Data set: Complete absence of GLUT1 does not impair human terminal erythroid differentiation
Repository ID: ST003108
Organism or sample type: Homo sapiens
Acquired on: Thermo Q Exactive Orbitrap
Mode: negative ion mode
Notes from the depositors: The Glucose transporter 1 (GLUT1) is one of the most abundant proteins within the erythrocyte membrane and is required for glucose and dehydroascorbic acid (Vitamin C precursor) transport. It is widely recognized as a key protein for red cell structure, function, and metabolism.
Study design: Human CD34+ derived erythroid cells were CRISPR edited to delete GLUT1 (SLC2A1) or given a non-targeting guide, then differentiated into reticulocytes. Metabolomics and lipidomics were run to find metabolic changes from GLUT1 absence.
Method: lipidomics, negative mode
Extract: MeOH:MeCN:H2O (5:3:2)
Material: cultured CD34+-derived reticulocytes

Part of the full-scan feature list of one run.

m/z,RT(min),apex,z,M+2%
251.0595,2.97,4.2e4,-,-
749.5456,2.97,3.5e4,-,-
495.4420,2.97,3.1e4,-,-
214.1443,2.97,1.7e4,-,-
191.8575,2.97,1.6e4,-,-
149.0084,2.97,1.8e5,-,-
493.2631,2.97,3.5e4,-,-
557.4200,2.97,3.4e4,-,-
828.4841,2.97,3.0e4,-,-
167.0368,2.97,2.5e4,-,-
315.0752,2.97,1.9e4,-,-
298.2469,2.97,1.7e4,-,-
222.1244,2.97,1.5e4,-,-
327.2542,2.97,1.4e4,-,-
231.0869,2.97,1.3e4,-,-
571.4366,2.98,1.8e5,1,-
1091.5776,2.98,1.6e5,1,-
694.4671,2.98,1.5e5,1,-
465.4313,2.98,9.9e4,1,-
746.1688,2.98,9.2e4,1,43
1015.6272,2.98,7.6e4,1,-
906.4992,2.98,6.8e4,1,-
967.5717,2.98,6.6e4,1,-
854.5541,2.98,4.6e4,1,-
166.0394,2.98,3.6e4,-,-
255.2220,2.98,1.6e4,-,-
486.4528,3.00,2.5e4,-,-
804.4844,3.00,2.4e4,1,-
335.2958,3.00,2.3e4,-,-
312.2989,3.00,1.8e4,-,-
275.1656,3.00,1.5e4,-,-
834.5827,3.01,9.7e4,-,-
775.5619,3.01,3.1e4,-,-
189.8606,3.01,2.6e4,-,-
836.5466,3.01,2.5e4,-,-
701.2864,3.01,2.0e4,-,-
187.0604,3.01,1.6e4,-,-
240.9246,3.01,1.4e4,-,-
631.4802,3.02,4.5e4,-,-
461.3639,3.02,3.2e4,-,-
835.5437,3.02,2.3e4,-,-
903.6166,3.02,2.0e4,-,-
830.5559,3.02,1.7e5,1,-
929.5792,3.02,1.6e5,1,-
636.4598,3.02,8.5e4,1,-
992.5749,3.02,7.2e4,1,-
733.4473,3.02,3.6e4,-,-
857.5734,3.02,3.0e4,-,-
159.0653,3.02,1.5e4,-,-
128.0340,3.02,1.4e4,-,-
757.9158,3.03,7.3e4,2,-
621.4374,3.03,4.0e4,-,-
876.4802,3.03,3.9e4,-,-
817.5795,3.03,2.2e4,-,-
756.5180,3.03,2.1e4,-,-
236.9918,3.03,1.4e4,-,-
846.5868,3.04,4.1e4,-,-
902.6136,3.04,3.2e4,-,-
763.5608,3.04,2.8e4,-,-
818.5906,3.04,2.0e4,-,-
397.3683,3.04,1.9e4,-,-
198.0765,3.04,1.8e4,-,-
780.4821,3.05,8.0e4,1,-
657.4961,3.05,5.2e4,-,-
794.5085,3.05,4.3e4,-,-
852.4804,3.05,4.3e4,-,-
391.3166,3.05,3.9e4,-,-
323.2955,3.05,2.3e4,-,-
880.5132,3.05,1.8e4,-,-
779.5073,3.05,1.6e4,-,-
614.5115,3.05,1.6e4,-,-
623.3083,3.06,1.1e5,1,-
1050.6166,3.06,1.0e5,1,-
704.3146,3.06,7.4e4,-,-
856.5695,3.06,4.7e4,-,-
734.5095,3.06,4.7e4,-,-
835.5889,3.06,4.3e4,-,-
624.4613,3.06,4.1e4,-,-
824.5098,3.06,3.8e4,-,-
396.3479,3.06,3.4e4,-,-
352.1237,3.06,1.7e4,-,-
299.0063,3.06,1.6e4,-,-
650.4772,3.06,1.0e5,1,-
780.5188,3.06,4.6e4,1,-
816.5762,3.06,4.5e4,-,-
844.5704,3.06,2.1e4,-,-
778.5115,3.08,6.1e4,-,-
847.5901,3.08,2.0e4,-,-
717.4513,3.09,9.6e4,1,-
635.4528,3.09,8.4e4,-,-
819.5237,3.09,6.4e4,1,-
210.9493,3.09,4.6e4,-,-
738.5077,3.09,3.9e4,-,-
641.5010,3.09,3.4e4,-,-
153.8675,3.09,3.1e4,-,-
854.5597,3.09,3.1e4,-,-
198.1129,3.09,2.5e4,-,-
316.9787,3.09,2.3e4,-,-
227.9893,3.09,2.3e4,-,-
240.9688,3.09,2.2e4,-,-
